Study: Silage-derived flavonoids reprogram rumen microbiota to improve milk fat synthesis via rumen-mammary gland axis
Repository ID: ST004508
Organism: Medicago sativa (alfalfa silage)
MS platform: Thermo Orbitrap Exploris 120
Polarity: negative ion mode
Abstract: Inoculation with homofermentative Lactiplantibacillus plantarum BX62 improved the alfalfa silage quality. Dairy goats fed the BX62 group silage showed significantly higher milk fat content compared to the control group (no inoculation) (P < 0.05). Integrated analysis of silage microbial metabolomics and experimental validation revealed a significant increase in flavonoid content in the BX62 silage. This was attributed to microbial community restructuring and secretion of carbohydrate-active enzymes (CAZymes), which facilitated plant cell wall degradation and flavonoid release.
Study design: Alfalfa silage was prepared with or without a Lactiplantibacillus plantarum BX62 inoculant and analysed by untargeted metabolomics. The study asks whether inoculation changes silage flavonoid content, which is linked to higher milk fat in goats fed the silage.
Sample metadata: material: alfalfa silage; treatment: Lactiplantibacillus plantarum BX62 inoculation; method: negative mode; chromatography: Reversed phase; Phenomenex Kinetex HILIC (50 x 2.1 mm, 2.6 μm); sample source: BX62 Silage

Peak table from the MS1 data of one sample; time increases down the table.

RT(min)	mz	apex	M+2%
3.25	648.1544	2.5e6	-
3.25	330.1541	1.9e6	-
3.25	621.0527	1.8e6	-
3.25	157.0862	1.7e6	-
3.25	409.2349	1.4e6	-
3.25	445.0762	1.2e6	-
3.25	323.5734	1.2e6	-
3.25	306.1181	1.1e6	-
3.25	347.0870	9.8e5	-
3.26	494.1048	7.4e6	-
3.26	193.0497	6.8e6	-
3.26	269.0443	5.6e6	-
3.26	167.0342	4.0e6	-
3.26	597.1957	3.0e6	-
3.26	431.1695	2.9e6	-
3.26	769.1591	2.2e6	-
3.26	273.0757	2.2e6	-
3.26	736.1794	1.6e6	-
3.26	705.2518	1.4e6	-
3.26	314.1593	1.2e6	-
3.26	422.2014	1.1e6	-
3.26	331.1387	1.0e6	-
3.26	264.1230	9.9e5	-
3.26	317.0288	2.8e6	-
3.26	489.1381	2.5e6	-
3.26	489.1016	2.0e6	-
3.26	265.1433	1.8e6	-
3.26	803.2353	1.5e6	-
3.26	346.1677	1.4e6	-
3.26	312.1230	1.2e6	-
3.26	691.0570	1.0e6	-
3.26	301.0705	1.0e6	-
3.26	649.2325	9.6e5	-
3.27	211.0238	6.1e6	-
3.27	449.1647	6.1e6	-
3.27	391.0834	5.8e6	-
3.27	257.1383	3.7e6	-
3.27	783.1757	2.0e6	-
3.27	414.2114	1.7e6	-
3.27	264.0629	1.4e6	-
